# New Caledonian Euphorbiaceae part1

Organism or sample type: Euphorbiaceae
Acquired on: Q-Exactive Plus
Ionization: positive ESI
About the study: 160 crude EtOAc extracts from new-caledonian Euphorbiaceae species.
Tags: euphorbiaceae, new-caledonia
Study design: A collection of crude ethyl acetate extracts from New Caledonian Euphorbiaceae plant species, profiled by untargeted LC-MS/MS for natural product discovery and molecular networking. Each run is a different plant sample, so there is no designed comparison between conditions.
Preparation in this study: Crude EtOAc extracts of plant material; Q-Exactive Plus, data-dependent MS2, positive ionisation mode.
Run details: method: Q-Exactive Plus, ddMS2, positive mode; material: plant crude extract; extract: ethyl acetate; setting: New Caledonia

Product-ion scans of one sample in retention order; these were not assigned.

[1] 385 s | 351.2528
| m/z | rel. int. |
|---|---|
| 81.0703 | 68 |
| 93.0702 | 90 |
| 105.0700 | 69 |
| 119.0856 | 86 |
| 121.1013 | 67 |
| 133.1012 | 91 |
| 135.1166 | 71 |
| 147.1168 | 98 |
| 161.1325 | 73 |
| 259.2058 | 100 |

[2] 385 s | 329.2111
| m/z | rel. int. |
|---|---|
| 75.0264 | 5 |
| 93.0369 | 7 |
| 171.0801 | 6 |
| 187.1114 | 100 |
| 188.1147 | 9 |
| 199.1114 | 7 |
| 213.1270 | 12 |
| 227.1427 | 13 |
| 269.1898 | 9 |

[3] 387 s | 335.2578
| m/z | rel. int. |
|---|---|
| 57.0341 | 38 |
| 67.0548 | 96 |
| 69.0703 | 33 |
| 79.0545 | 30 |
| 81.0703 | 97 |
| 93.0701 | 62 |
| 95.0858 | 100 |
| 107.0855 | 38 |
| 109.1012 | 45 |
| 121.1011 | 33 |

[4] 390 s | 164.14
| m/z | rel. int. |
|---|---|
| 72.9376 | 15 |
| 90.9480 | 7 |
| 100.0247 | 2 |
| 107.0858 | 1 |
| 113.9638 | 56 |
| 131.9742 | 17 |
| 133.9532 | 1 |
| 147.0443 | 1 |
| 154.9902 | 1 |
| 164.1432 | 100 |

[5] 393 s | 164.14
| m/z | rel. int. |
|---|---|
| 72.9376 | 16 |
| 81.0704 | 2 |
| 90.9480 | 6 |
| 93.0702 | 1 |
| 107.0858 | 2 |
| 113.9638 | 58 |
| 121.1015 | 1 |
| 131.9742 | 18 |
| 140.9842 | 6 |
| 164.1432 | 100 |

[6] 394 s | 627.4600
| m/z | rel. int. |
|---|---|
| 67.0548 | 78 |
| 79.0545 | 56 |
| 81.0703 | 100 |
| 93.0702 | 72 |
| 95.0858 | 78 |
| 105.0700 | 47 |
| 107.0858 | 58 |
| 109.1013 | 48 |
| 119.0856 | 48 |
| 121.1013 | 46 |

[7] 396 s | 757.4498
| m/z | rel. int. |
|---|---|
| 86.0970 | 3 |
| 184.0733 | 24 |
| 201.0368 | 1 |
| 333.0787 | 54 |
| 334.0833 | 2 |
| 625.4107 | 2 |
| 757.4489 | 100 |

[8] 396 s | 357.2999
| m/z | rel. int. |
|---|---|
| 57.0342 | 100 |
| 58.0376 | 2 |
| 61.0291 | 21 |
| 69.0705 | 5 |
| 75.0446 | 3 |
| 83.0860 | 3 |
| 95.0859 | 2 |
| 97.1016 | 4 |
| 117.0548 | 76 |
| 118.0581 | 2 |

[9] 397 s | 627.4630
| m/z | rel. int. |
|---|---|
| 67.0548 | 78 |
| 69.0705 | 44 |
| 79.0547 | 47 |
| 81.0703 | 100 |
| 93.0702 | 78 |
| 95.0858 | 82 |
| 107.0858 | 50 |
| 109.1014 | 37 |
| 119.0855 | 44 |
| 121.1012 | 41 |

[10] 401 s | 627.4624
| m/z | rel. int. |
|---|---|
| 67.0548 | 69 |
| 69.0704 | 42 |
| 79.0547 | 46 |
| 81.0703 | 100 |
| 93.0702 | 73 |
| 95.0858 | 76 |
| 107.0857 | 54 |
| 109.1013 | 45 |
| 119.0856 | 43 |
| 121.1012 | 52 |

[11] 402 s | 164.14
| m/z | rel. int. |
|---|---|
| 72.9376 | 14 |
| 90.9480 | 6 |
| 100.0245 | 1 |
| 113.9638 | 53 |
| 115.9430 | 1 |
| 131.9741 | 16 |
| 133.9534 | 1 |
| 135.1041 | 1 |
| 154.9902 | 1 |
| 164.1432 | 100 |

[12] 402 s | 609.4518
| m/z | rel. int. |
|---|---|
| 67.0548 | 64 |
| 79.0547 | 48 |
| 81.0703 | 100 |
| 93.0702 | 66 |
| 95.0859 | 81 |
| 107.0857 | 53 |
| 119.0857 | 56 |
| 133.1012 | 47 |
| 145.1010 | 47 |
| 159.1170 | 46 |

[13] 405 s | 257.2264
| m/z | rel. int. |
|---|---|
| 81.0704 | 50 |
| 95.0859 | 48 |
| 109.1015 | 32 |
| 147.1167 | 30 |
| 149.1325 | 33 |
| 161.1322 | 36 |
| 175.1480 | 42 |
| 187.1481 | 38 |
| 201.1635 | 30 |
| 257.2262 | 100 |

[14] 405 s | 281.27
| m/z | rel. int. |
|---|---|
| 55.0549 | 35 |
| 57.0705 | 35 |
| 67.0548 | 51 |
| 69.0704 | 81 |
| 81.0703 | 100 |
| 83.0859 | 74 |
| 95.0858 | 99 |
| 97.1014 | 57 |
| 109.1013 | 67 |
| 123.1168 | 33 |

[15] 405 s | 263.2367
| m/z | rel. int. |
|---|---|
| 67.0548 | 63 |
| 81.0703 | 99 |
| 93.0702 | 20 |
| 95.0858 | 100 |
| 109.1013 | 67 |
| 121.1012 | 19 |
| 123.1167 | 29 |
| 133.1010 | 22 |
| 245.2259 | 23 |
| 263.2363 | 24 |

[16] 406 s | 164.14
| m/z | rel. int. |
|---|---|
| 72.9377 | 16 |
| 81.0702 | 2 |
| 90.9481 | 7 |
| 107.0857 | 2 |
| 113.9638 | 68 |
| 114.9656 | 1 |
| 131.9742 | 20 |
| 133.9535 | 2 |
| 154.9901 | 1 |
| 164.1432 | 100 |

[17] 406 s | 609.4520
| m/z | rel. int. |
|---|---|
| 67.0548 | 67 |
| 81.0704 | 93 |
| 93.0701 | 54 |
| 95.0858 | 100 |
| 107.0856 | 53 |
| 109.1013 | 53 |
| 145.1010 | 52 |
| 171.1166 | 57 |
| 183.1168 | 59 |
| 185.1324 | 53 |

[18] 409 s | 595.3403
| m/z | rel. int. |
|---|---|
| 64.0006 | 10 |
| 480.2164 | 21 |
| 495.2404 | 29 |
| 496.2469 | 22 |
| 511.2710 | 62 |
| 512.2747 | 16 |
| 529.2819 | 100 |
| 530.2854 | 24 |
| 531.2976 | 48 |
| 532.3013 | 9 |

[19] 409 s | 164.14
| m/z | rel. int. |
|---|---|
| 72.9377 | 19 |
| 90.9481 | 7 |
| 99.9483 | 2 |
| 107.0858 | 2 |
| 113.9639 | 69 |
| 114.9659 | 1 |
| 115.9430 | 1 |
| 131.9743 | 21 |
| 154.9902 | 1 |
| 164.1433 | 100 |

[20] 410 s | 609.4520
| m/z | rel. int. |
|---|---|
| 67.0548 | 76 |
| 79.0546 | 63 |
| 81.0703 | 99 |
| 93.0701 | 79 |
| 95.0858 | 100 |
| 107.0856 | 64 |
| 109.1013 | 67 |
| 121.1013 | 63 |
| 133.1011 | 65 |
| 145.1012 | 60 |

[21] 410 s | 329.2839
| m/z | rel. int. |
|---|---|
| 81.0703 | 77 |
| 93.0370 | 44 |
| 95.0859 | 100 |
| 107.0858 | 61 |
| 109.1014 | 74 |
| 119.0857 | 50 |
| 121.1013 | 67 |
| 135.1167 | 48 |
| 147.1166 | 52 |
| 161.1324 | 55 |

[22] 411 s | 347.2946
| m/z | rel. int. |
|---|---|
| 81.0704 | 71 |
| 93.0702 | 58 |
| 95.0859 | 91 |
| 107.0858 | 84 |
| 109.1014 | 100 |
| 121.1012 | 80 |
| 133.1012 | 52 |
| 135.1170 | 73 |
| 147.1163 | 59 |
| 149.1326 | 51 |

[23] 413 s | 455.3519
| m/z | rel. int. |
|---|---|
| 135.1168 | 20 |
| 189.1636 | 72 |
| 207.1741 | 89 |
| 215.1429 | 23 |
| 229.1584 | 100 |
| 230.1621 | 14 |
| 231.1743 | 15 |
| 233.1534 | 42 |
| 247.1689 | 39 |
| 437.3408 | 27 |

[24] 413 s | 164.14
| m/z | rel. int. |
|---|---|
| 72.9376 | 17 |
| 90.9480 | 7 |
| 99.9482 | 1 |
| 107.0854 | 2 |
| 113.9638 | 66 |
| 114.9655 | 2 |
| 131.9741 | 20 |
| 133.9534 | 2 |
| 154.9902 | 2 |
| 164.1432 | 100 |

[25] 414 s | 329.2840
| m/z | rel. int. |
|---|---|
| 81.0704 | 82 |
| 93.0369 | 57 |
| 93.0704 | 50 |
| 95.0859 | 100 |
| 107.0858 | 67 |
| 109.1014 | 83 |
| 121.1013 | 72 |
| 133.1011 | 50 |
| 135.1167 | 73 |
| 147.1168 | 56 |

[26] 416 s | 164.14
| m/z | rel. int. |
|---|---|
| 72.9377 | 15 |
| 81.0705 | 2 |
| 90.9480 | 7 |
| 107.0858 | 3 |
| 113.9639 | 61 |
| 131.9742 | 20 |
| 133.9534 | 2 |
| 140.9845 | 2 |
| 154.9901 | 2 |
| 164.1432 | 100 |

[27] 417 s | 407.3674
| m/z | rel. int. |
|---|---|
| 81.0704 | 61 |
| 95.0859 | 100 |
| 107.0858 | 36 |
| 109.1014 | 55 |
| 121.1013 | 39 |
| 123.1169 | 40 |
| 135.1168 | 37 |
| 137.1325 | 57 |
| 189.1637 | 35 |
| 407.3670 | 37 |

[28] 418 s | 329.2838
| m/z | rel. int. |
|---|---|
| 69.0705 | 49 |
| 81.0703 | 100 |
| 93.0370 | 56 |
| 93.0702 | 57 |
| 95.0859 | 89 |
| 107.0857 | 57 |
| 109.1013 | 62 |
| 121.1013 | 62 |
| 133.1011 | 54 |
| 147.1165 | 51 |

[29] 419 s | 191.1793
| m/z | rel. int. |
|---|---|
| 69.0705 | 26 |
| 81.0704 | 12 |
| 93.0702 | 22 |
| 95.0859 | 71 |
| 107.0857 | 40 |
| 109.1014 | 37 |
| 121.1013 | 77 |
| 135.1168 | 63 |
| 149.1324 | 16 |
| 191.1794 | 100 |

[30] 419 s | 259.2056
| m/z | rel. int. |
|---|---|
| 69.0705 | 32 |
| 85.0652 | 26 |
| 95.0859 | 32 |
| 119.0857 | 41 |
| 133.1013 | 27 |
| 145.1012 | 31 |
| 159.1166 | 35 |
| 175.1480 | 100 |
| 201.1638 | 35 |
| 259.2055 | 40 |

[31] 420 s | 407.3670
| m/z | rel. int. |
|---|---|
| 81.0704 | 35 |
| 95.0859 | 100 |
| 107.0859 | 37 |
| 109.1014 | 56 |
| 121.1014 | 37 |
| 135.1167 | 31 |
| 149.1325 | 30 |
| 189.1637 | 44 |
| 203.1794 | 31 |
| 257.2263 | 31 |

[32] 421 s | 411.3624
| m/z | rel. int. |
|---|---|
| 81.0704 | 42 |
| 95.0859 | 100 |
| 107.0859 | 63 |
| 109.1014 | 52 |
| 121.1014 | 62 |
| 135.1169 | 36 |
| 149.1325 | 53 |
| 163.1481 | 91 |
| 189.1637 | 43 |
| 203.1794 | 31 |

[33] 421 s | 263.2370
| m/z | rel. int. |
|---|---|
| 67.0548 | 71 |
| 69.0704 | 23 |
| 81.0703 | 100 |
| 83.0859 | 20 |
| 93.0702 | 22 |
| 95.0858 | 100 |
| 107.0857 | 20 |
| 109.1013 | 56 |
| 121.1012 | 24 |
| 123.1167 | 28 |

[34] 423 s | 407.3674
| m/z | rel. int. |
|---|---|
| 81.0703 | 42 |
| 95.0859 | 100 |
| 107.0858 | 39 |
| 109.1014 | 57 |
| 121.1013 | 38 |
| 123.1169 | 33 |
| 135.1167 | 34 |
| 163.1478 | 32 |
| 189.1635 | 40 |
| 203.1795 | 34 |

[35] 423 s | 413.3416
| m/z | rel. int. |
|---|---|
| 69.0704 | 24 |
| 81.0703 | 69 |
| 83.0860 | 45 |
| 95.0858 | 98 |
| 107.0858 | 19 |
| 109.1013 | 40 |
| 121.1011 | 21 |
| 123.1169 | 31 |
| 137.1324 | 100 |
| 149.1324 | 19 |

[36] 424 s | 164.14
| m/z | rel. int. |
|---|---|
| 72.9376 | 23 |
| 90.9480 | 10 |
| 99.9484 | 2 |
| 113.9638 | 85 |
| 114.9665 | 2 |
| 115.9430 | 2 |
| 131.9742 | 24 |
| 133.9534 | 2 |
| 154.9894 | 2 |
| 164.1432 | 100 |

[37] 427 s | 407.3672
| m/z | rel. int. |
|---|---|
| 81.0703 | 50 |
| 95.0858 | 100 |
| 107.0857 | 36 |
| 109.1013 | 55 |
| 121.1012 | 38 |
| 135.1167 | 36 |
| 137.1323 | 35 |
| 149.1321 | 33 |
| 189.1635 | 36 |
| 203.1791 | 36 |

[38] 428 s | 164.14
| m/z | rel. int. |
|---|---|
| 72.9376 | 21 |
| 90.9480 | 8 |
| 99.9481 | 2 |
| 107.0859 | 2 |
| 113.9638 | 75 |
| 115.9430 | 2 |
| 131.9742 | 24 |
| 133.9534 | 2 |
| 154.9899 | 2 |
| 164.1432 | 100 |

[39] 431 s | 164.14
| m/z | rel. int. |
|---|---|
| 72.9376 | 22 |
| 90.9480 | 8 |
| 99.9483 | 2 |
| 113.9638 | 75 |
| 114.9663 | 2 |
| 131.9741 | 22 |
| 133.9534 | 2 |
| 154.9901 | 2 |
| 164.1431 | 100 |

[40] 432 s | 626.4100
| m/z | rel. int. |
|---|---|
| 67.0549 | 26 |
| 79.0548 | 16 |
| 81.0704 | 34 |
| 91.0546 | 17 |
| 93.0703 | 21 |
| 95.0859 | 21 |
| 107.0858 | 16 |
| 119.0856 | 15 |
| 121.1016 | 17 |
| 626.4097 | 100 |

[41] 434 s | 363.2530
| m/z | rel. int. |
|---|---|
| 95.0857 | 60 |
| 107.0858 | 49 |
| 109.1014 | 59 |
| 121.1013 | 99 |
| 135.1168 | 67 |
| 147.1163 | 44 |
| 161.1325 | 45 |
| 189.1635 | 48 |
| 243.2107 | 100 |
| 271.2054 | 60 |

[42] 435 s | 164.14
| m/z | rel. int. |
|---|---|
| 72.9376 | 23 |
| 90.9481 | 9 |
| 113.9638 | 87 |
| 114.9657 | 2 |
| 131.9742 | 26 |
| 133.9534 | 2 |
| 154.9901 | 2 |
| 164.1432 | 100 |

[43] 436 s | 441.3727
| m/z | rel. int. |
|---|---|
| 69.0704 | 100 |
| 81.0703 | 40 |
| 83.0860 | 37 |
| 95.0859 | 58 |
| 107.0859 | 28 |
| 109.1014 | 73 |
| 121.1013 | 39 |
| 123.1170 | 32 |
| 147.1168 | 30 |
| 161.1321 | 30 |

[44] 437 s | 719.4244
| m/z | rel. int. |
|---|---|
| 63.8922 | 3 |
| 94.0269 | 1 |
| 163.0476 | 1 |
| 301.1778 | 1 |
| 370.1988 | 8 |
| 371.2024 | 1 |
| 441.2360 | 20 |
| 442.2383 | 3 |
| 719.4240 | 100 |

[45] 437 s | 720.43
| m/z | rel. int. |
|---|---|
| 94.0266 | 2 |
| 163.0471 | 2 |
| 301.1774 | 1 |
| 370.1982 | 12 |
| 371.2015 | 4 |
| 441.2350 | 30 |
| 442.2387 | 10 |
| 443.2398 | 1 |
| 664.3629 | 1 |
| 720.4255 | 100 |

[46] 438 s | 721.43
| m/z | rel. int. |
|---|---|
| 94.0267 | 2 |
| 163.0481 | 3 |
| 370.1988 | 11 |
| 371.2013 | 13 |
| 372.2061 | 2 |
| 441.2357 | 19 |
| 442.2389 | 32 |
| 443.2421 | 7 |
| 664.3615 | 2 |
| 721.4257 | 100 |

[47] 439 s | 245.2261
| m/z | rel. int. |
|---|---|
| 95.0858 | 38 |
| 109.1013 | 35 |
| 121.1012 | 30 |
| 135.1167 | 29 |
| 149.1324 | 32 |
| 161.1323 | 29 |
| 163.1480 | 44 |
| 175.1480 | 47 |
| 189.1636 | 54 |
| 245.2261 | 100 |

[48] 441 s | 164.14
| m/z | rel. int. |
|---|---|
| 72.9377 | 25 |
| 81.0704 | 4 |
| 90.9481 | 10 |
| 93.0703 | 3 |
| 95.0860 | 3 |
| 107.0858 | 10 |
| 113.9639 | 91 |
| 121.1013 | 3 |
| 131.9743 | 25 |
| 164.1433 | 100 |

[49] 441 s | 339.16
| m/z | rel. int. |
|---|---|
| 159.0108 | 16 |
| 169.0321 | 16 |
| 171.0114 | 18 |
| 173.0265 | 17 |
| 176.9853 | 57 |
| 185.0270 | 18 |
| 187.0057 | 27 |
| 189.0057 | 19 |
| 191.0009 | 100 |
| 205.0167 | 27 |

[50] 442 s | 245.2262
| m/z | rel. int. |
|---|---|
| 95.0859 | 41 |
| 109.1014 | 41 |
| 121.1013 | 33 |
| 135.1168 | 35 |
| 149.1324 | 36 |
| 161.1324 | 34 |
| 163.1481 | 34 |
| 175.1480 | 50 |
| 189.1638 | 50 |
| 245.2263 | 100 |

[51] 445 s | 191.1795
| m/z | rel. int. |
|---|---|
| 69.0705 | 20 |
| 83.0860 | 11 |
| 93.0702 | 15 |
| 95.0859 | 57 |
| 107.0858 | 29 |
| 109.1014 | 25 |
| 121.1013 | 55 |
| 135.1168 | 53 |
| 149.1323 | 12 |
| 191.1794 | 100 |

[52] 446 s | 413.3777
| m/z | rel. int. |
|---|---|
| 57.0706 | 49 |
| 69.0704 | 69 |
| 81.0704 | 79 |
| 83.0860 | 78 |
| 95.0859 | 97 |
| 107.0858 | 49 |
| 109.1014 | 61 |
| 133.1012 | 52 |
| 147.1168 | 49 |
| 159.1167 | 100 |

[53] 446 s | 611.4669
| m/z | rel. int. |
|---|---|
| 67.0548 | 77 |
| 81.0704 | 100 |
| 93.0703 | 68 |
| 95.0859 | 92 |
| 107.0858 | 55 |
| 109.1014 | 46 |
| 119.0857 | 49 |
| 121.1013 | 52 |
| 133.1012 | 53 |
| 147.1168 | 48 |

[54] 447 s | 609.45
| m/z | rel. int. |
|---|---|
| 67.0548 | 77 |
| 69.0704 | 52 |
| 81.0703 | 95 |
| 93.0701 | 73 |
| 95.0858 | 100 |
| 107.0858 | 67 |
| 109.1013 | 53 |
| 119.0857 | 56 |
| 121.1012 | 54 |
| 145.1011 | 58 |

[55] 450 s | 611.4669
| m/z | rel. int. |
|---|---|
| 67.0549 | 73 |
| 81.0704 | 100 |
| 93.0703 | 63 |
| 95.0859 | 88 |
| 107.0858 | 59 |
| 109.1014 | 51 |
| 119.0858 | 57 |
| 121.1013 | 58 |
| 147.1167 | 52 |
| 159.1169 | 51 |

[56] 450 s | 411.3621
| m/z | rel. int. |
|---|---|
| 81.0704 | 50 |
| 95.0859 | 100 |
| 107.0859 | 41 |
| 109.1014 | 63 |
| 121.1014 | 57 |
| 135.1168 | 52 |
| 149.1324 | 35 |
| 161.1324 | 37 |
| 175.1481 | 45 |
| 189.1637 | 38 |

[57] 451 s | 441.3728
| m/z | rel. int. |
|---|---|
| 69.0704 | 100 |
| 81.0703 | 27 |
| 83.0860 | 38 |
| 95.0859 | 51 |
| 109.1014 | 65 |
| 121.1013 | 30 |
| 123.1169 | 38 |
| 135.1168 | 26 |
| 147.1168 | 26 |
| 161.1323 | 29 |

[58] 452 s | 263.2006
| m/z | rel. int. |
|---|---|
| 95.0860 | 28 |
| 107.0858 | 24 |
| 109.1015 | 31 |
| 121.1013 | 24 |
| 133.1013 | 22 |
| 161.1325 | 30 |
| 171.1167 | 21 |
| 173.1325 | 39 |
| 227.1794 | 100 |
| 245.1901 | 88 |

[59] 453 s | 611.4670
| m/z | rel. int. |
|---|---|
| 67.0549 | 73 |
| 81.0704 | 100 |
| 93.0702 | 60 |
| 95.0859 | 86 |
| 107.0858 | 52 |
| 119.0857 | 51 |
| 121.1012 | 47 |
| 133.1012 | 56 |
| 147.1168 | 49 |
| 159.1166 | 48 |

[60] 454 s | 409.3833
| m/z | rel. int. |
|---|---|
| 81.0704 | 52 |
| 95.0859 | 100 |
| 107.0859 | 31 |
| 109.1014 | 88 |
| 121.1013 | 46 |
| 123.1169 | 44 |
| 135.1168 | 32 |
| 137.1324 | 39 |
| 149.1325 | 37 |
| 163.1481 | 33 |

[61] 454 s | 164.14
| m/z | rel. int. |
|---|---|
| 72.9377 | 23 |
| 90.9481 | 9 |
| 99.9484 | 2 |
| 107.0859 | 2 |
| 113.9639 | 82 |
| 114.9662 | 2 |
| 131.9743 | 23 |
| 133.9535 | 2 |
| 154.9901 | 2 |
| 164.1433 | 100 |

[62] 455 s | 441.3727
| m/z | rel. int. |
|---|---|
| 69.0705 | 100 |
| 81.0703 | 39 |
| 83.0860 | 40 |
| 95.0859 | 68 |
| 107.0859 | 32 |
| 109.1015 | 67 |
| 121.1012 | 36 |
| 123.1170 | 37 |
| 135.1169 | 32 |
| 161.1324 | 38 |

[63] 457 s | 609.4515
| m/z | rel. int. |
|---|---|
| 67.0548 | 74 |
| 79.0547 | 93 |
| 81.0703 | 88 |
| 93.0702 | 100 |
| 95.0858 | 86 |
| 107.0857 | 74 |
| 119.0854 | 58 |
| 121.1013 | 53 |
| 133.1012 | 59 |
| 145.1012 | 54 |

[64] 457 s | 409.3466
| m/z | rel. int. |
|---|---|
| 81.0704 | 80 |
| 93.0703 | 44 |
| 95.0858 | 100 |
| 107.0858 | 51 |
| 109.1014 | 76 |
| 119.0855 | 50 |
| 121.1012 | 66 |
| 123.1170 | 46 |
| 135.1167 | 46 |
| 149.1324 | 72 |

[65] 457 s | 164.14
| m/z | rel. int. |
|---|---|
| 72.9376 | 20 |
| 90.9480 | 9 |
| 99.9482 | 2 |
| 113.9638 | 79 |
| 114.9657 | 2 |
| 115.9430 | 2 |
| 131.9742 | 24 |
| 147.0436 | 2 |
| 154.9900 | 2 |
| 164.1432 | 100 |

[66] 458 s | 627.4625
| m/z | rel. int. |
|---|---|
| 67.0548 | 84 |
| 79.0547 | 60 |
| 81.0703 | 100 |
| 93.0701 | 80 |
| 95.0859 | 79 |
| 105.0702 | 47 |
| 107.0857 | 72 |
| 109.1013 | 58 |
| 119.0857 | 49 |
| 121.1013 | 58 |

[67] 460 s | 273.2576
| m/z | rel. int. |
|---|---|
| 81.0703 | 83 |
| 95.0858 | 100 |
| 107.0857 | 56 |
| 109.1014 | 90 |
| 121.1012 | 38 |
| 123.1169 | 41 |
| 135.1168 | 39 |
| 149.1323 | 69 |
| 163.1479 | 63 |
| 273.2570 | 42 |

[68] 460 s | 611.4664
| m/z | rel. int. |
|---|---|
| 67.0547 | 86 |
| 69.0704 | 57 |
| 81.0703 | 100 |
| 93.0702 | 84 |
| 95.0858 | 87 |
| 107.0856 | 73 |
| 109.1012 | 56 |
| 121.1014 | 55 |
| 133.1009 | 51 |
| 145.1011 | 51 |

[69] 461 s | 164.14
| m/z | rel. int. |
|---|---|
| 72.9377 | 21 |
| 81.0703 | 2 |
| 90.9481 | 8 |
| 99.9483 | 2 |
| 107.0858 | 3 |
| 113.9639 | 80 |
| 114.9654 | 2 |
| 131.9742 | 22 |
| 133.9534 | 2 |
| 164.1432 | 100 |

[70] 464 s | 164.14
| m/z | rel. int. |
|---|---|
| 72.9376 | 27 |
| 90.9480 | 10 |
| 113.9638 | 100 |
| 114.9660 | 2 |
| 115.9430 | 2 |
| 131.9742 | 28 |
| 133.9535 | 2 |
| 154.9900 | 2 |
| 164.1432 | 94 |

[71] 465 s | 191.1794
| m/z | rel. int. |
|---|---|
| 69.0705 | 21 |
| 83.0860 | 10 |
| 93.0703 | 16 |
| 95.0859 | 59 |
| 107.0858 | 32 |
| 109.1014 | 31 |
| 121.1013 | 61 |
| 135.1168 | 53 |
| 149.1325 | 14 |
| 191.1794 | 100 |

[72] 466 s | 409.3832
| m/z | rel. int. |
|---|---|
| 81.0703 | 59 |
| 95.0858 | 100 |
| 107.0858 | 48 |
| 109.1013 | 91 |
| 121.1012 | 54 |
| 123.1169 | 48 |
| 135.1168 | 49 |
| 149.1324 | 54 |
| 163.1479 | 34 |
| 191.1792 | 40 |

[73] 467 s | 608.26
| m/z | rel. int. |
|---|---|
| 323.1392 | 12 |
| 435.1818 | 11 |
| 547.2339 | 100 |
| 548.2372 | 72 |
| 549.2370 | 12 |
| 575.2280 | 10 |
| 576.2327 | 8 |
| 579.2631 | 10 |
| 580.2646 | 9 |
| 608.2587 | 34 |

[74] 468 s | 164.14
| m/z | rel. int. |
|---|---|
| 72.9377 | 28 |
| 90.9481 | 10 |
| 99.9483 | 2 |
| 113.9639 | 100 |
| 115.9431 | 2 |
| 131.9743 | 26 |
| 164.1434 | 81 |

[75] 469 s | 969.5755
| m/z | rel. int. |
|---|---|
| 347.0944 | 16 |
| 405.1361 | 25 |
| 497.3079 | 29 |
| 551.2826 | 43 |
| 659.3604 | 79 |
| 660.3633 | 16 |
| 713.3345 | 100 |
| 714.3370 | 23 |
| 807.5215 | 34 |
| 969.5746 | 71 |

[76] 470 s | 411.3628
| m/z | rel. int. |
|---|---|
| 81.0704 | 65 |
| 95.0860 | 100 |
| 107.0859 | 21 |
| 109.1015 | 43 |
| 121.1015 | 24 |
| 123.1170 | 35 |
| 135.1169 | 26 |
| 137.1326 | 90 |
| 147.1169 | 18 |
| 149.1326 | 25 |

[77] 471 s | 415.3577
| m/z | rel. int. |
|---|---|
| 69.0705 | 61 |
| 81.0704 | 82 |
| 93.0703 | 64 |
| 95.0860 | 100 |
| 107.0858 | 64 |
| 109.1015 | 73 |
| 111.1171 | 52 |
| 121.1013 | 91 |
| 133.1012 | 52 |
| 135.1169 | 62 |

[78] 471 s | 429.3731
| m/z | rel. int. |
|---|---|
| 81.0704 | 38 |
| 95.0860 | 100 |
| 107.0859 | 41 |
| 109.1015 | 60 |
| 121.1013 | 50 |
| 133.1012 | 41 |
| 135.1169 | 52 |
| 165.0911 | 41 |
| 189.1638 | 39 |
| 191.1793 | 68 |

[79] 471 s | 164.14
| m/z | rel. int. |
|---|---|
| 72.9377 | 27 |
| 90.9481 | 10 |
| 99.9483 | 2 |
| 113.9639 | 100 |
| 114.9670 | 2 |
| 115.9431 | 2 |
| 131.9742 | 26 |
| 164.1433 | 92 |

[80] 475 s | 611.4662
| m/z | rel. int. |
|---|---|
| 67.0548 | 77 |
| 81.0703 | 100 |
| 93.0702 | 78 |
| 95.0858 | 99 |
| 107.0856 | 49 |
| 109.1013 | 48 |
| 119.0855 | 50 |
| 121.1012 | 51 |
| 133.1010 | 46 |
| 147.1166 | 52 |

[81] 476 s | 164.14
| m/z | rel. int. |
|---|---|
| 72.9376 | 25 |
| 90.9481 | 7 |
| 99.9483 | 2 |
| 113.9638 | 94 |
| 114.9657 | 2 |
| 115.9431 | 2 |
| 131.9742 | 22 |
| 164.1433 | 100 |

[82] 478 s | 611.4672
| m/z | rel. int. |
|---|---|
| 67.0548 | 72 |
| 81.0704 | 100 |
| 93.0702 | 77 |
| 95.0858 | 96 |
| 107.0858 | 60 |
| 109.1014 | 52 |
| 119.0856 | 59 |
| 121.1013 | 51 |
| 133.1012 | 56 |
| 135.1167 | 47 |

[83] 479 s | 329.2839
| m/z | rel. int. |
|---|---|
| 69.0704 | 51 |
| 81.0703 | 85 |
| 95.0857 | 100 |
| 107.0857 | 48 |
| 109.1013 | 90 |
| 119.0855 | 47 |
| 121.1012 | 60 |
| 123.1167 | 53 |
| 147.1165 | 47 |
| 161.1321 | 47 |

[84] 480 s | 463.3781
| m/z | rel. int. |
|---|---|
| 57.0706 | 42 |
| 69.0704 | 54 |
| 71.0861 | 31 |
| 81.0703 | 31 |
| 83.0859 | 39 |
| 137.0595 | 33 |
| 139.0752 | 51 |
| 177.0907 | 100 |
| 179.0700 | 37 |
| 445.3671 | 39 |

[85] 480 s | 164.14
| m/z | rel. int. |
|---|---|
| 72.9376 | 18 |
| 90.9480 | 6 |
| 99.9483 | 1 |
| 113.9638 | 68 |
| 114.9665 | 2 |
| 115.9431 | 2 |
| 122.0713 | 1 |
| 131.9742 | 17 |
| 133.9533 | 2 |
| 164.1432 | 100 |

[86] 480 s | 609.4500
| m/z | rel. int. |
|---|---|
| 67.0548 | 76 |
| 79.0547 | 88 |
| 81.0703 | 83 |
| 93.0702 | 100 |
| 95.0858 | 66 |
| 107.0857 | 78 |
| 119.0857 | 51 |
| 121.1012 | 55 |
| 133.1010 | 51 |
| 219.1741 | 75 |

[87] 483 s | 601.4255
| m/z | rel. int. |
|---|---|
| 81.0703 | 57 |
| 93.0701 | 66 |
| 105.0700 | 63 |
| 107.0857 | 61 |
| 119.0855 | 100 |
| 121.1012 | 58 |
| 133.1010 | 84 |
| 145.1009 | 96 |
| 157.1008 | 52 |
| 159.1166 | 48 |

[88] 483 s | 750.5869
| m/z | rel. int. |
|---|---|
| 58.0658 | 6 |
| 144.1020 | 16 |
| 236.1494 | 100 |
| 237.1524 | 5 |
| 456.3690 | 25 |
| 474.3792 | 52 |
| 475.3831 | 8 |
| 476.3372 | 11 |
| 494.3483 | 17 |
| 732.5784 | 6 |

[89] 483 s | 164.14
| m/z | rel. int. |
|---|---|
| 63.9520 | 1 |
| 72.9377 | 11 |
| 90.9481 | 4 |
| 113.9640 | 45 |
| 114.9668 | 1 |
| 122.0714 | 2 |
| 131.9744 | 12 |
| 135.1042 | 1 |
| 164.1435 | 100 |

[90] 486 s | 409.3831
| m/z | rel. int. |
|---|---|
| 81.0704 | 59 |
| 95.0859 | 100 |
| 107.0858 | 31 |
| 109.1014 | 87 |
| 121.1013 | 39 |
| 123.1169 | 40 |
| 135.1167 | 33 |
| 137.1324 | 60 |
| 149.1324 | 29 |
| 229.1948 | 30 |

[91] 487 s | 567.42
| m/z | rel. int. |
|---|---|
| 93.0702 | 57 |
| 95.0859 | 46 |
| 105.0701 | 52 |
| 107.0858 | 61 |
| 119.0856 | 100 |
| 121.1012 | 61 |
| 133.1011 | 73 |
| 145.1011 | 95 |
| 157.1010 | 55 |
| 159.1167 | 53 |

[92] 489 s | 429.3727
| m/z | rel. int. |
|---|---|
| 57.0706 | 22 |
| 69.0705 | 13 |
| 71.0862 | 19 |
| 83.0860 | 20 |
| 95.0859 | 13 |
| 163.1117 | 15 |
| 165.0911 | 100 |
| 191.1067 | 15 |
| 205.1221 | 14 |
| 311.2944 | 25 |

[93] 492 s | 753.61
| m/z | rel. int. |
|---|---|
| 144.1019 | 18 |
| 236.1493 | 100 |
| 237.1525 | 13 |
| 456.3685 | 22 |
| 457.3716 | 9 |
| 474.3792 | 47 |
| 475.3826 | 20 |
| 478.3532 | 9 |
| 496.3636 | 15 |
| 497.3670 | 9 |

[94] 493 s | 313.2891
| m/z | rel. int. |
|---|---|
| 81.0704 | 50 |
| 95.0859 | 70 |
| 109.1014 | 70 |
| 121.1013 | 42 |
| 123.1169 | 43 |
| 161.1324 | 47 |
| 175.1481 | 41 |
| 229.1949 | 45 |
| 231.2106 | 100 |
| 313.2894 | 98 |

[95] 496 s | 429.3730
| m/z | rel. int. |
|---|---|
| 57.0706 | 23 |
| 71.0861 | 15 |
| 95.0859 | 11 |
| 149.0959 | 11 |
| 163.1115 | 17 |
| 165.0909 | 100 |
| 177.0909 | 14 |
| 191.1063 | 13 |
| 205.1221 | 12 |
| 311.2941 | 37 |

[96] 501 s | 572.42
| m/z | rel. int. |
|---|---|
| 89.0602 | 1 |
| 95.0859 | 1 |
| 287.1461 | 3 |
| 572.4212 | 100 |

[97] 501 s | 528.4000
| m/z | rel. int. |
|---|---|
| 89.0602 | 1 |
| 243.1201 | 2 |
| 528.3953 | 100 |

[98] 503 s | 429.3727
| m/z | rel. int. |
|---|---|
| 57.0706 | 19 |
| 71.0861 | 14 |
| 85.1016 | 9 |
| 149.0959 | 10 |
| 163.1116 | 14 |
| 165.0909 | 100 |
| 177.0908 | 14 |
| 191.1064 | 13 |
| 205.1222 | 12 |
| 311.2942 | 12 |

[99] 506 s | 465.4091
| m/z | rel. int. |
|---|---|
| 69.0704 | 48 |
| 81.0703 | 82 |
| 93.0702 | 43 |
| 95.0859 | 100 |
| 107.0857 | 53 |
| 109.1014 | 89 |
| 121.1012 | 67 |
| 123.1169 | 44 |
| 135.1167 | 51 |
| 147.1168 | 43 |

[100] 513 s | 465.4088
| m/z | rel. int. |
|---|---|
| 69.0706 | 44 |
| 81.0704 | 91 |
| 93.0703 | 51 |
| 95.0860 | 100 |
| 107.0859 | 63 |
| 109.1016 | 78 |
| 121.1013 | 65 |
| 133.1014 | 46 |
| 135.1170 | 42 |
| 161.1325 | 48 |

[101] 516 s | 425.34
| m/z | rel. int. |
|---|---|
| 69.0705 | 13 |
| 81.0703 | 27 |
| 95.0858 | 15 |
| 107.0858 | 9 |
| 109.1014 | 11 |
| 164.0831 | 33 |
| 165.0909 | 100 |
| 166.0942 | 25 |
| 203.1065 | 17 |
| 205.1222 | 11 |

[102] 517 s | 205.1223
| m/z | rel. int. |
|---|---|
| 81.0703 | 8 |
| 113.9638 | 11 |
| 121.1012 | 12 |
| 149.0959 | 19 |
| 149.1325 | 10 |
| 159.1169 | 12 |
| 177.1273 | 13 |
| 187.1119 | 19 |
| 190.0988 | 29 |
| 205.1222 | 100 |

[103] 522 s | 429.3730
| m/z | rel. int. |
|---|---|
| 57.0706 | 27 |
| 69.0704 | 18 |
| 71.0861 | 26 |
| 81.0703 | 26 |
| 85.1016 | 18 |
| 95.0858 | 26 |
| 149.0961 | 19 |
| 163.1116 | 20 |
| 165.0909 | 100 |
| 311.2939 | 46 |

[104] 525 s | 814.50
| m/z | rel. int. |
|---|---|
| 81.0703 | 5 |
| 447.2196 | 4 |
| 461.2341 | 7 |
| 462.2388 | 5 |
| 507.2786 | 8 |
| 508.2793 | 4 |
| 534.2632 | 24 |
| 535.2708 | 100 |
| 536.2743 | 44 |
| 537.2778 | 5 |

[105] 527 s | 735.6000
| m/z | rel. int. |
|---|---|
| 58.0659 | 9 |
| 144.1021 | 18 |
| 236.1495 | 100 |
| 237.1529 | 14 |
| 456.3690 | 16 |
| 457.3725 | 7 |
| 474.3797 | 28 |
| 475.3831 | 13 |
| 478.3531 | 6 |
| 496.3639 | 9 |

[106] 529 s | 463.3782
| m/z | rel. int. |
|---|---|
| 57.0706 | 90 |
| 69.0705 | 93 |
| 71.0497 | 63 |
| 71.0862 | 73 |
| 83.0861 | 70 |
| 95.0859 | 68 |
| 109.1015 | 66 |
| 125.0599 | 100 |
| 127.0391 | 81 |
| 137.0597 | 97 |

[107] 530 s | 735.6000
| m/z | rel. int. |
|---|---|
| 58.0658 | 8 |
| 144.1019 | 17 |
| 236.1492 | 100 |
| 237.1527 | 14 |
| 456.3686 | 16 |
| 457.3721 | 7 |
| 474.3793 | 29 |
| 475.3823 | 13 |
| 478.3528 | 6 |
| 496.3636 | 9 |

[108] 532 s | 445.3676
| m/z | rel. int. |
|---|---|
| 57.0705 | 66 |
| 69.0704 | 74 |
| 71.0861 | 42 |
| 81.0703 | 38 |
| 83.0859 | 57 |
| 95.0858 | 36 |
| 97.1014 | 50 |
| 139.0752 | 82 |
| 165.0909 | 36 |
| 177.0909 | 100 |

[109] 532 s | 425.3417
| m/z | rel. int. |
|---|---|
| 69.0704 | 38 |
| 81.0703 | 23 |
| 83.0860 | 11 |
| 95.0858 | 27 |
| 109.1014 | 19 |
| 164.0835 | 12 |
| 165.0909 | 100 |
| 191.1067 | 12 |
| 203.1068 | 15 |
| 205.1224 | 12 |

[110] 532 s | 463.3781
| m/z | rel. int. |
|---|---|
| 57.0706 | 37 |
| 69.0705 | 40 |
| 71.0861 | 23 |
| 83.0860 | 34 |
| 137.0597 | 32 |
| 139.0753 | 49 |
| 165.0546 | 22 |
| 177.0910 | 100 |
| 179.0702 | 30 |
| 445.3672 | 35 |

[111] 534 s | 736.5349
| m/z | rel. int. |
|---|---|
| 58.0658 | 10 |
| 144.1019 | 20 |
| 236.1491 | 100 |
| 237.1526 | 38 |
| 456.3685 | 10 |
| 457.3715 | 16 |
| 474.3788 | 19 |
| 475.3823 | 32 |
| 497.3669 | 10 |
| 736.5297 | 21 |

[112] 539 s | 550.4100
| m/z | rel. int. |
|---|---|
| 93.0703 | 74 |
| 95.0859 | 46 |
| 105.0702 | 66 |
| 107.0859 | 65 |
| 119.0857 | 100 |
| 121.1014 | 80 |
| 131.0856 | 65 |
| 133.1013 | 57 |
| 145.1012 | 73 |
| 157.1012 | 50 |

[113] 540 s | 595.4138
| m/z | rel. int. |
|---|---|
| 93.0704 | 66 |
| 105.0702 | 55 |
| 107.0859 | 60 |
| 119.0858 | 100 |
| 121.1014 | 67 |
| 131.0857 | 55 |
| 133.1014 | 43 |
| 145.1013 | 69 |
| 157.1013 | 47 |
| 173.1326 | 50 |

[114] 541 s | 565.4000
| m/z | rel. int. |
|---|---|
| 93.0702 | 64 |
| 105.0701 | 61 |
| 107.0858 | 62 |
| 119.0856 | 100 |
| 121.1012 | 72 |
| 131.0854 | 62 |
| 133.1012 | 45 |
| 145.1011 | 73 |
| 157.1010 | 52 |
| 159.1166 | 42 |

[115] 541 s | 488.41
| m/z | rel. int. |
|---|---|
| 57.0706 | 13 |
| 71.0862 | 11 |
| 81.0705 | 6 |
| 85.1017 | 8 |
| 149.0958 | 6 |
| 165.0911 | 100 |
| 166.0945 | 7 |
| 177.0912 | 12 |
| 191.1070 | 6 |
| 205.1224 | 5 |

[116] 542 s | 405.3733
| m/z | rel. int. |
|---|---|
| 57.0706 | 52 |
| 139.0754 | 100 |
| 151.1118 | 37 |
| 153.0911 | 35 |
| 167.1067 | 50 |
| 181.1223 | 77 |
| 195.1381 | 79 |
| 209.1538 | 55 |
| 223.1693 | 35 |
| 405.3731 | 52 |

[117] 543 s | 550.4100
| m/z | rel. int. |
|---|---|
| 93.0703 | 69 |
| 105.0703 | 68 |
| 107.0859 | 62 |
| 119.0858 | 100 |
| 121.1014 | 72 |
| 131.0857 | 58 |
| 133.1013 | 46 |
| 145.1012 | 65 |
| 157.1013 | 44 |
| 159.1169 | 34 |

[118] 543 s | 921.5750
| m/z | rel. int. |
|---|---|
| 519.2401 | 18 |
| 537.2505 | 31 |
| 549.2507 | 27 |
| 565.2452 | 100 |
| 566.2484 | 24 |
| 583.2555 | 28 |
| 593.2402 | 56 |
| 594.2437 | 14 |
| 625.2662 | 41 |
| 643.2767 | 18 |
